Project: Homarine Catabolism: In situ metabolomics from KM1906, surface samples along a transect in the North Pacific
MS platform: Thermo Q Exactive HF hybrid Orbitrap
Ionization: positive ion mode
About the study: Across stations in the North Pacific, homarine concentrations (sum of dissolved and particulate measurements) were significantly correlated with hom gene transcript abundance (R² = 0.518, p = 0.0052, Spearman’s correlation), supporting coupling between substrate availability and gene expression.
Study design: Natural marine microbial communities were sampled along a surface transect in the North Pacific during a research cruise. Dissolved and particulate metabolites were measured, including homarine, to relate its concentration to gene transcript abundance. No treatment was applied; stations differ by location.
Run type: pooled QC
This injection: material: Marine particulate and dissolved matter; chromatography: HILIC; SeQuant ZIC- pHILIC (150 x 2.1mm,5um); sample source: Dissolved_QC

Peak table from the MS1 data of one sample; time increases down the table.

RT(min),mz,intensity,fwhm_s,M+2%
0.14,88.096,8.6e4,13,-
0.14,227.350,4.1e4,14,-
0.14,123.987,2.0e4,6,-
0.16,136.022,9.7e4,43,-
0.16,108.081,7.5e4,14,-
0.16,145.170,6.5e4,6,-
0.16,436.178,5.8e4,5,-
0.16,133.134,5.1e4,39,-
0.16,368.426,4.7e4,6,-
0.16,208.191,4.4e4,6,-
0.16,149.014,4.1e4,6,-
0.16,232.937,3.7e4,6,-
0.16,192.945,3.7e4,4,-
0.16,319.055,3.6e4,14,-
0.16,199.054,3.5e4,16,-
0.16,156.991,3.4e4,17,-
0.16,147.959,3.4e4,9,-
0.16,104.108,3.4e4,19,-
0.16,196.081,3.0e4,9,-
0.17,423.157,6.4e4,5,-
0.17,179.064,4.9e4,38,-
0.17,66.035,4.3e4,5,-
0.17,708.512,4.1e4,45,-
0.17,413.052,3.1e4,22,-
0.17,232.114,3.0e4,14,-
0.19,312.230,5.0e4,19,-
0.19,411.057,4.0e4,99,-
0.19,78.956,3.6e4,11,-
0.19,146.154,2.8e4,9,-
0.19,138.066,2.8e4,27,-
0.20,257.153,1.0e5,39,-
0.22,116.053,3.3e4,88,-
0.22,211.108,3.0e4,9,-
0.22,158.097,2.5e4,17,-
0.22,129.139,1.7e4,6,-
0.23,120.056,2.3e4,24,-
0.23,153.091,2.2e4,31,-
0.23,359.205,1.9e4,7,-
0.23,142.086,1.8e4,8,-
0.25,286.213,4.7e4,17,-
0.25,96.056,3.6e4,13,-
0.25,170.154,2.2e4,13,-
0.25,162.907,1.7e4,11,-
0.26,150.128,2.2e4,8,-
0.26,110.061,1.9e4,19,-
0.26,218.212,1.7e4,31,-
0.26,91.051,1.7e4,80,-
0.28,358.234,3.1e4,34,-
0.28,272.138,2.9e4,7,-
0.28,230.917,2.2e4,21,-
0.30,285.201,7.1e4,80,-
0.30,288.113,5.4e4,56,-
0.30,234.918,4.0e4,24,-
0.30,475.110,2.6e4,75,-
0.30,209.013,2.0e4,21,-
0.30,275.143,1.8e4,5,-
0.31,342.108,5.9e4,79,-
0.31,207.018,4.0e4,16,-
0.31,709.516,3.1e4,36,-
0.31,437.346,2.9e4,10,-
0.31,184.889,2.5e4,20,-
0.31,186.953,2.4e4,36,-
0.33,141.114,7.2e4,20,-
0.33,358.202,6.0e4,53,-
0.33,255.075,3.2e4,26,-
0.33,193.002,3.2e4,19,-
0.33,227.345,2.4e4,10,-
0.33,107.086,1.8e4,23,-
0.33,173.117,1.7e4,9,-
0.33,190.126,1.7e4,18,-
0.34,314.148,3.2e4,13,-
0.34,183.030,2.2e4,42,-
0.34,140.082,1.9e4,23,-
0.34,213.094,1.7e4,68,-
0.38,343.296,5.9e4,86,-
0.38,438.380,2.2e4,74,-
0.38,382.083,1.9e4,18,-
0.39,81.045,9.3e4,67,-
0.39,264.160,2.0e4,18,-
0.39,399.395,1.7e4,15,-
0.41,354.099,1.0e5,27,-
0.41,416.374,1.9e4,20,-
0.42,469.115,2.2e4,61,-
0.42,125.082,2.1e4,44,-
0.42,193.134,1.9e4,71,-
0.44,493.328,2.0e4,71,-
0.47,141.984,2.5e4,27,-
0.52,234.186,3.1e4,38,-
0.52,117.066,2.7e4,21,-
0.52,195.123,2.7e4,23,-
0.55,241.060,7.5e4,84,-
0.55,114.067,1.9e4,6,-
0.55,88.022,1.8e4,38,-
0.55,288.254,1.8e4,28,-
0.56,141.114,7.6e4,19,-
0.56,344.076,2.2e4,66,-
0.56,533.280,1.9e4,8,-
0.58,199.049,2.5e4,87,-
0.58,84.081,2.0e4,53,-
0.58,399.395,1.9e4,6,-
0.59,170.154,1.7e4,63,-
0.59,186.149,1.7e4,7,-
0.63,104.037,1.7e4,25,-
0.66,304.249,2.0e4,24,-
0.66,100.040,1.7e4,62,-
0.67,105.074,4.3e4,16,-
0.67,394.353,1.7e4,20,-
0.67,425.267,1.7e4,35,-
0.72,126.075,1.7e4,41,-
0.73,151.097,1.8e4,41,-
0.75,243.055,3.4e4,80,-
0.75,184.038,2.8e4,53,-
0.75,360.988,1.7e4,15,-
0.75,306.181,1.7e4,36,-
0.77,88.113,6.6e4,84,-
0.78,138.055,3.7e4,5,-
0.80,354.099,9.6e4,4,-
0.80,145.097,3.5e4,7,-
0.80,114.067,2.1e4,17,-
0.80,60.058,1.7e4,20,-
0.81,141.114,6.9e4,7,-
0.81,382.877,1.7e4,63,-
0.83,383.114,1.8e4,48,-
0.86,329.280,3.1e4,88,-
0.86,243.207,1.8e4,40,-
0.89,141.114,7.0e4,7,-
0.89,338.056,2.6e4,71,-
0.91,256.059,2.7e4,39,-
0.95,318.028,3.1e4,82,-
0.95,355.369,2.3e4,74,-
0.97,107.061,3.5e4,14,-
0.98,112.062,7.8e4,16,-
0.98,85.052,1.8e4,15,-
0.98,419.047,1.7e4,36,-
1.01,111.067,2.8e4,22,-
1.01,120.056,2.2e4,18,-
1.01,399.395,1.8e4,18,-
1.03,227.326,1.8e4,14,-
1.05,249.185,1.8e4,11,-
1.05,134.097,1.7e4,32,-
1.08,212.033,3.5e4,41,-
1.08,262.144,1.9e4,54,-
1.08,60.058,1.7e4,33,-
1.08,169.123,1.7e4,37,-
1.09,400.888,5.2e4,76,-
1.09,354.052,3.1e4,61,-
1.09,437.346,1.8e4,49,-
1.11,312.041,2.5e4,49,-
1.11,166.050,1.9e4,69,-
1.11,208.170,1.8e4,46,-
1.14,474.894,2.2e4,76,-
1.14,334.311,1.9e4,64,-
1.14,165.139,1.7e4,54,-
1.15,318.301,1.7e4,44,-
1.17,399.891,1.7e4,11,-
1.20,256.264,4.0e4,51,-
1.20,356.989,3.1e4,21,-
1.20,334.945,1.7e4,56,-
1.20,65.027,1.7e4,38,-
1.22,384.146,3.4e4,17,-
1.22,235.081,2.5e4,72,-
1.22,256.166,2.3e4,38,-
1.22,244.264,2.3e4,85,-
1.22,166.975,1.9e4,21,-
1.22,104.037,1.8e4,50,-
1.25,339.088,3.0e4,77,-
1.25,191.111,2.2e4,23,-
1.25,227.320,1.8e4,22,-
1.25,243.207,1.7e4,21,-
1.26,216.160,1.8e4,8,-
1.34,134.064,2.9e4,58,-
1.34,155.154,2.0e4,36,-
1.36,141.114,6.7e4,8,-
1.36,478.866,1.7e4,12,-
1.40,463.131,2.6e4,7,-
1.40,399.892,1.8e4,12,-
1.42,702.215,4.0e4,6,-
1.42,391.074,3.6e4,6,-
1.42,630.194,2.9e4,4,-
1.42,437.346,1.8e4,11,-
1.42,360.988,1.7e4,7,-
1.43,335.011,9.0e4,7,-
1.43,554.177,6.5e4,6,37
1.43,480.158,4.9e4,7,-
1.43,628.196,3.9e4,7,-
1.43,371.102,2.9e4,7,-
1.43,629.196,2.8e4,7,-
1.43,560.472,2.7e4,8,-
1.43,610.185,2.5e4,7,-
1.43,367.998,2.2e4,4,-
1.43,776.234,2.1e4,5,-
1.43,647.459,1.8e4,4,-
1.45,389.112,5.1e4,8,-
1.45,297.083,3.5e4,8,-
1.45,360.181,1.9e4,69,-
1.47,532.440,3.4e4,8,-
1.48,332.120,2.2e4,6,-
1.50,324.217,5.5e4,10,-
1.50,406.139,2.4e4,6,-
1.50,399.395,1.7e4,26,-
1.51,279.159,8.4e4,21,-
1.51,319.139,6.0e4,7,-
1.51,364.197,5.8e4,8,-
1.51,223.064,5.3e4,9,-
1.51,304.249,2.4e4,14,-
1.51,334.234,2.3e4,8,-
1.53,473.265,3.1e4,10,-
1.53,227.201,2.5e4,10,-
1.53,329.005,2.0e4,5,-
1.53,327.008,1.9e4,6,-
1.53,111.117,1.9e4,7,-
1.53,193.095,1.8e4,27,-
1.53,239.201,1.7e4,5,-
1.54,280.176,4.3e4,15,-
1.56,451.078,2.0e4,6,-
1.57,246.149,3.6e4,8,-
1.57,310.223,3.1e4,12,-
1.57,277.129,2.5e4,9,-
1.57,286.238,2.5e4,10,-
1.57,356.280,2.2e4,17,-
1.57,416.374,1.8e4,19,-
1.59,171.138,8.6e4,10,-
1.59,205.144,7.5e4,8,-
1.59,292.223,7.1e4,11,-
1.59,222.170,5.9e4,9,-
1.59,185.154,5.8e4,9,-
1.59,199.170,5.6e4,20,-
1.59,121.029,4.3e4,10,-
1.59,322.186,3.6e4,9,-
1.59,233.175,3.3e4,12,-
1.59,267.196,3.2e4,11,-
1.59,228.106,3.1e4,8,-
1.59,396.917,3.0e4,13,-
1.59,293.196,2.9e4,8,-
1.59,269.148,2.7e4,7,-
1.61,87.045,8.9e4,10,-
1.61,258.207,5.0e4,12,-
1.61,237.185,3.6e4,12,-
1.61,223.170,3.4e4,16,-
1.61,391.961,2.9e4,8,-
1.61,272.222,2.9e4,12,-
1.61,225.185,2.6e4,7,-
1.62,195.138,9.3e4,17,-
1.62,316.189,5.1e4,12,-
1.62,69.046,5.1e4,31,-
1.62,153.128,3.7e4,29,-
1.62,269.175,3.3e4,10,-
1.62,296.207,3.3e4,9,-
1.62,279.181,2.9e4,7,-
1.62,254.139,2.7e4,10,-
1.62,308.207,2.7e4,11,-
1.62,201.112,2.7e4,7,-
1.62,328.223,2.5e4,8,-
1.62,312.254,1.9e4,7,-
1.62,283.165,1.8e4,6,-
1.64,294.952,9.4e4,20,-
1.64,112.062,9.3e4,13,-
1.64,280.212,7.0e4,9,-
1.64,213.149,6.3e4,11,-
1.64,287.179,5.7e4,11,-
1.64,199.133,5.2e4,10,-
1.64,105.070,4.8e4,38,-
1.64,250.165,4.2e4,12,-
1.64,120.056,4.2e4,18,-
1.64,159.031,4.1e4,26,-
1.64,96.056,4.1e4,19,-
1.64,251.164,3.6e4,19,-
1.64,221.154,3.5e4,12,-
1.64,167.143,3.1e4,14,-
1.64,175.097,2.8e4,6,-
1.64,261.110,2.8e4,5,-
1.64,106.053,2.6e4,24,-
1.64,288.254,2.5e4,19,-
1.64,282.170,2.5e4,11,-
1.64,294.228,2.3e4,7,-
1.64,324.239,2.2e4,6,-
1.65,157.123,8.4e4,9,-
1.65,165.091,7.2e4,20,-
1.65,216.095,6.6e4,11,-
1.65,266.196,6.1e4,8,-
1.65,316.212,6.1e4,14,-
1.65,225.149,6.0e4,23,-
1.65,140.011,4.0e4,8,-
1.65,335.979,3.9e4,49,-
1.65,227.128,3.7e4,16,-
1.65,219.048,3.7e4,15,-
1.65,274.165,3.5e4,9,-
1.65,318.228,3.2e4,14,-
1.65,249.185,3.1e4,11,-
1.65,266.160,2.9e4,7,-
1.65,161.133,2.4e4,7,-
1.65,203.107,2.2e4,8,-
1.67,109.065,9.4e4,16,-
1.67,238.165,9.3e4,7,-
1.67,221.139,8.2e4,6,-
1.67,252.217,8.1e4,7,-
1.67,309.228,5.3e4,11,-
1.67,249.170,4.7e4,5,-
1.67,155.047,4.1e4,8,-
1.67,186.185,4.0e4,18,-
1.67,211.170,4.0e4,14,-
1.67,286.202,3.9e4,21,-
1.67,288.181,3.9e4,14,-
1.67,192.123,3.0e4,5,-
1.67,302.196,2.9e4,14,-
1.67,151.097,2.7e4,11,-
1.67,85.052,2.4e4,10,-
1.67,236.223,2.2e4,8,-
1.67,193.159,2.2e4,7,-
1.68,111.081,9.3e4,17,-
1.68,230.140,8.1e4,47,-
1.68,197.154,8.1e4,12,-
1.68,216.160,7.8e4,13,-
1.68,183.138,7.5e4,13,-
1.68,211.133,7.3e4,12,-
1.68,177.149,7.2e4,8,-
1.68,172.170,6.7e4,12,-
1.68,244.155,4.7e4,16,-
1.68,258.170,4.2e4,22,-
1.68,214.144,4.1e4,35,-
1.68,302.233,4.0e4,14,-
1.68,113.060,3.9e4,19,-
1.68,209.117,3.7e4,8,-
1.68,304.212,3.4e4,20,-
1.68,240.181,3.1e4,8,-
1.68,142.004,3.0e4,16,-
1.68,191.143,2.7e4,9,-
1.68,243.159,2.7e4,21,-
1.68,213.113,2.6e4,13,-
1.68,151.076,2.4e4,5,-
1.68,312.217,2.2e4,12,-
1.70,147.102,8.7e4,4,-
1.70,123.081,8.4e4,26,-
1.70,250.051,8.3e4,8,-
1.70,296.244,7.9e4,6,-
1.70,111.045,7.5e4,11,-
1.70,272.143,6.3e4,9,-
1.70,197.118,6.0e4,14,-
1.70,216.123,5.7e4,10,-
1.70,91.042,5.5e4,22,-
1.70,261.121,5.5e4,26,-
1.70,313.997,5.4e4,23,-
1.70,255.102,5.4e4,4,-
1.70,155.071,5.2e4,9,-
1.70,135.081,4.7e4,9,-
1.70,237.091,4.6e4,6,-
1.70,346.223,4.0e4,10,-
1.70,193.123,4.0e4,13,-
1.70,129.091,3.9e4,10,-
1.70,243.207,3.4e4,7,-
1.70,326.254,3.3e4,9,-
1.70,179.143,3.3e4,12,-
1.70,235.170,3.3e4,12,-
1.70,229.144,3.2e4,20,-
1.70,274.238,2.7e4,7,-
1.71,177.112,7.8e4,7,-
1.71,232.191,5.4e4,13,-
1.71,145.122,5.2e4,7,-
1.71,246.207,4.2e4,13,-
1.71,199.097,3.7e4,12,-
1.71,290.233,3.4e4,8,-
1.71,241.144,3.0e4,16,-
1.71,173.165,2.6e4,4,-
1.71,147.117,2.6e4,6,-
1.71,198.128,2.4e4,20,-
1.71,193.002,2.3e4,8,-
1.73,228.196,9.7e4,35,-
1.73,362.170,8.1e4,9,-
1.73,174.113,8.1e4,8,-
1.73,148.097,7.8e4,6,-
1.73,268.212,6.1e4,9,-
1.73,236.186,5.4e4,6,-
1.73,227.164,5.3e4,19,-
1.73,215.164,4.9e4,13,-
1.73,133.101,4.5e4,17,-
1.73,300.160,4.4e4,7,-
1.73,77.039,4.3e4,29,-
1.73,213.078,4.0e4,10,-
1.73,260.222,3.8e4,9,-
1.73,199.054,3.8e4,9,-
1.73,187.097,3.5e4,9,-
1.73,99.045,3.3e4,21,-
1.73,123.044,3.0e4,9,-
1.73,294.191,2.7e4,15,-
1.74,168.139,8.4e4,15,-
1.74,178.123,6.5e4,13,-
1.74,157.086,5.8e4,7,-
1.74,164.107,5.6e4,9,-
1.74,247.111,4.7e4,6,-
1.74,237.149,4.7e4,16,-
1.74,218.175,4.3e4,15,-
1.74,226.200,4.3e4,15,-
1.74,290.196,4.1e4,26,-
1.74,260.186,4.1e4,24,-
1.74,363.175,3.9e4,6,-
1.74,181.086,3.8e4,13,-
1.74,188.107,3.8e4,15,-
1.74,276.217,3.7e4,13,-
1.74,314.233,3.6e4,17,-
1.74,316.248,3.6e4,10,-
